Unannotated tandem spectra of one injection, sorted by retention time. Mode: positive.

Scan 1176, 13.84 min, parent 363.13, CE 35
strong (>30%): 185.12 201.09
medium (5-30%): 165.15 166.14 271.35 273.19 282.54 303.01 317.08 327.01 331.09 345.19 346.64 353.96
weak (<5%): 123.03 157.01 229.17 231.13 243.16 247.03 249.00 251.17 258.25 264.64 266.33 278.96 281.58 297.19 301.19 305.23 311.98 319.29 328.05

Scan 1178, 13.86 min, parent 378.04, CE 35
strong (>30%): 309.95

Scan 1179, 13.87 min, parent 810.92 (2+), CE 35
strong (>30%): 680.03 736.45 737.06
medium (5-30%): 666.09 680.92 722.61 727.72 787.82 788.50 793.22 801.65 994.46 1065.45 1066.49 1164.54 1165.58 1221.59 1222.60
weak (<5%): 308.22 456.24 538.31 555.28 723.50 780.34 794.00 1166.59

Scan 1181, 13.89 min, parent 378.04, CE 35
strong (>30%): 309.94

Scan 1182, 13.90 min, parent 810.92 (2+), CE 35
strong (>30%): 680.04 736.38 737.00
medium (5-30%): 665.90 666.50 680.93 722.38 722.99 728.04 787.89 788.62 793.15 793.88 801.71 994.46 1065.44 1066.49 1164.50 1165.55 1221.61 1222.62
weak (<5%): 308.20 439.20 538.32 626.41 671.16 727.31 995.52 1166.72 1358.62

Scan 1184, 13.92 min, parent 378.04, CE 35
strong (>30%): 309.96

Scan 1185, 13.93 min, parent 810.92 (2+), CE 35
strong (>30%): 679.88 680.50 736.39 737.00
medium (5-30%): 665.91 666.58 722.60 728.02 788.13 793.21 801.58 994.48 1065.45 1066.48 1164.52 1165.56 1221.60 1222.62
weak (<5%): 308.27 456.20 538.34 723.47 727.25 789.02 794.16 995.48 1136.61 1166.52 1358.64

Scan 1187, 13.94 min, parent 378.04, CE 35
strong (>30%): 309.97

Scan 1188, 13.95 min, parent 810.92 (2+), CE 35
strong (>30%): 679.86 680.50 736.35 737.02 788.14 1164.54
medium (5-30%): 665.88 666.50 722.39 723.12 728.11 793.23 994.46 1065.50 1066.46 1165.55 1221.60 1222.60
weak (<5%): 308.23 421.18 439.25 456.22 538.23 555.18 626.45 671.48 727.44 780.26 788.97 793.95 801.39 802.01 995.53 1136.60 1166.57 1358.54

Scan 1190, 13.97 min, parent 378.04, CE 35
strong (>30%): 309.96

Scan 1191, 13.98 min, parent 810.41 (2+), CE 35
strong (>30%): 680.05 736.55
medium (5-30%): 666.11 722.45 723.05 727.66 737.45 788.11 793.24 1065.46 1164.51 1165.58 1221.55
weak (<5%): 308.24 681.03 789.00 794.07 801.60 994.43 1066.51 1222.58

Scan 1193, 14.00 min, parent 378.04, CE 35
strong (>30%): 309.99

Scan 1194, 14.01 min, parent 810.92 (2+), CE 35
strong (>30%): 679.84 680.49 736.29 736.98
medium (5-30%): 666.07 722.38 723.03 727.76 788.13 793.21 801.61 994.51 1065.48 1066.53 1164.53 1165.60 1221.60 1222.66
weak (<5%): 308.23 421.28 456.25 626.29 666.95 671.31 728.63 780.36 789.02 793.88 995.48 1166.71 1358.62

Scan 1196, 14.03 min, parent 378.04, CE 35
strong (>30%): 310.00

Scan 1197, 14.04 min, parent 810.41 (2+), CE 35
strong (>30%): 679.86 736.57
medium (5-30%): 666.10 680.49 722.59 727.73 737.45 787.87 788.55 793.13 1065.46 1164.50 1165.57 1221.55
weak (<5%): 456.23 723.41 794.03 801.70 994.47 1066.49 1222.58

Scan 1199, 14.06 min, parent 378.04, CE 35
strong (>30%): 309.99

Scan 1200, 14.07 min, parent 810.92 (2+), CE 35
strong (>30%): 679.86 736.60
medium (5-30%): 665.83 666.50 680.52 722.62 737.44 788.14 793.21 1065.48 1164.51 1165.56 1221.58 1222.60
weak (<5%): 308.27 439.30 727.71 789.02 794.02 801.60 994.44 995.46 1066.55 1166.61

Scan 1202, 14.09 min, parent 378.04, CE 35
strong (>30%): 309.98

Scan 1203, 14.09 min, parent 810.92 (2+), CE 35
strong (>30%): 679.85 736.57
medium (5-30%): 666.12 680.51 722.48 737.44 788.10 793.21 1065.51 1164.53 1165.55 1221.56
weak (<5%): 308.27 723.16 727.69 789.05 794.04 801.65 994.49 1066.51 1222.64

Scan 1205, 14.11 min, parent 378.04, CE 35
strong (>30%): 309.98

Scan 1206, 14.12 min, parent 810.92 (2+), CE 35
strong (>30%): 680.06 736.34 737.01
medium (5-30%): 666.06 681.06 722.42 723.13 728.07 788.12 793.14 994.47 1065.51 1066.49 1164.53 1165.58 1221.59 1222.59
weak (<5%): 308.32 439.17 456.21 538.13 555.39 666.95 727.29 780.45 788.95 793.89 801.67 995.48 1166.63 1358.63

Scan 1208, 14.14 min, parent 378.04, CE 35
strong (>30%): 309.98

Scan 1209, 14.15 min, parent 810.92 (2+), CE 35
strong (>30%): 680.07 736.39 737.01 788.15
medium (5-30%): 666.06 681.02 722.64 728.07 793.25 801.69 994.46 1065.47 1066.50 1164.53 1165.59 1221.64 1222.63
weak (<5%): 308.20 439.28 456.20 538.33 671.42 727.34 780.42 789.10 794.01 995.57 1136.55 1166.52

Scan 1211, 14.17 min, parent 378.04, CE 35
strong (>30%): 309.98

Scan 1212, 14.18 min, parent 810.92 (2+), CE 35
strong (>30%): 680.07 736.38 737.01
medium (5-30%): 666.06 680.98 722.65 728.18 787.91 788.54 793.19 994.46 1065.51 1066.54 1164.51 1165.56 1221.60 1222.63
weak (<5%): 308.16 421.23 439.21 456.21 538.36 555.39 626.32 666.92 671.33 727.37 779.39 794.09 801.75 995.46 1166.64 1358.65

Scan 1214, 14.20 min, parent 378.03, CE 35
strong (>30%): 309.95

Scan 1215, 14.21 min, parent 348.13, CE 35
strong (>30%): 169.08
medium (5-30%): 123.10 151.05 180.03 186.07 330.76
weak (<5%): 234.99

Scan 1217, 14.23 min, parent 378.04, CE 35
strong (>30%): 309.96

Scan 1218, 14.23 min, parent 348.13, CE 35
strong (>30%): 169.01
medium (5-30%): 123.11 151.06 180.05 186.07
weak (<5%): 234.99 330.74

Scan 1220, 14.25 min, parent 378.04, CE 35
strong (>30%): 310.00

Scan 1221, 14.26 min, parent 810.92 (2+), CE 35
strong (>30%): 680.07 736.58
medium (5-30%): 666.05 681.01 722.39 723.01 737.43 787.86 788.55 793.17 1065.52 1164.56 1165.57 1221.55
weak (<5%): 308.23 538.37 727.68 780.47 794.09 801.57 994.49 1066.52 1166.62 1222.59

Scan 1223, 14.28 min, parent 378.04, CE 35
strong (>30%): 309.97

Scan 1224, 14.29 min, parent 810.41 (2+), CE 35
strong (>30%): 680.06 736.60
medium (5-30%): 666.10 722.64 727.67 737.46 788.15 793.20 1065.45 1164.54 1165.55 1221.56
weak (<5%): 308.16 538.45 671.20 680.91 723.49 794.09 801.70 994.45 1066.50 1222.64

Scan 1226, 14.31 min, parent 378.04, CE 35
strong (>30%): 309.98

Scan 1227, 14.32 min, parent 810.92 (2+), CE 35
strong (>30%): 680.10 736.32 736.97 788.10
medium (5-30%): 666.07 681.05 722.65 727.79 793.25 793.91 994.47 1065.44 1066.52 1164.58 1165.59 1221.60 1222.57
weak (<5%): 308.21 421.31 439.13 456.15 538.35 609.39 626.37 666.98 671.47 682.67 723.45 728.53 764.21 789.03 801.68 995.49 1166.61 1223.52

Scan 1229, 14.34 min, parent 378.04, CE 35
strong (>30%): 309.94

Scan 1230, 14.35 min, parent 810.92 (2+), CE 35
strong (>30%): 680.04 736.58
medium (5-30%): 666.09 680.99 722.63 737.47 788.12 793.25 1065.46 1164.51 1165.55 1221.57
weak (<5%): 308.27 456.26 727.74 780.37 788.90 793.99 801.67 994.47 995.47 1066.46 1166.60 1222.54

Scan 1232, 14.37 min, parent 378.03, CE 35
strong (>30%): 309.97

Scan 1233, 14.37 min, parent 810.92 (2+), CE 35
strong (>30%): 680.15 736.58
medium (5-30%): 666.08 722.56 737.43 787.85 788.59 793.44 1065.51 1164.53 1165.57 1221.56
weak (<5%): 308.17 456.26 538.46 679.48 727.66 792.79 794.22 801.63 994.49 995.52 1066.53 1222.63

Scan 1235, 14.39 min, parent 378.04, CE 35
strong (>30%): 309.96

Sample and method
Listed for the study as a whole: Glycyrrhiza glabra, Glycyrrhiza pallidiflora, Glycyrrhiza uralensis
MS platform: LTQ-FT (Thermo Fisher Scientific)
Sample: tissue: leaf; organism: Glycyrrhiza pallidiflora; isolate: KDRI2022_SE34_GP0001
Project: Comparison of leaf metabolits among Glycyrrhiza species
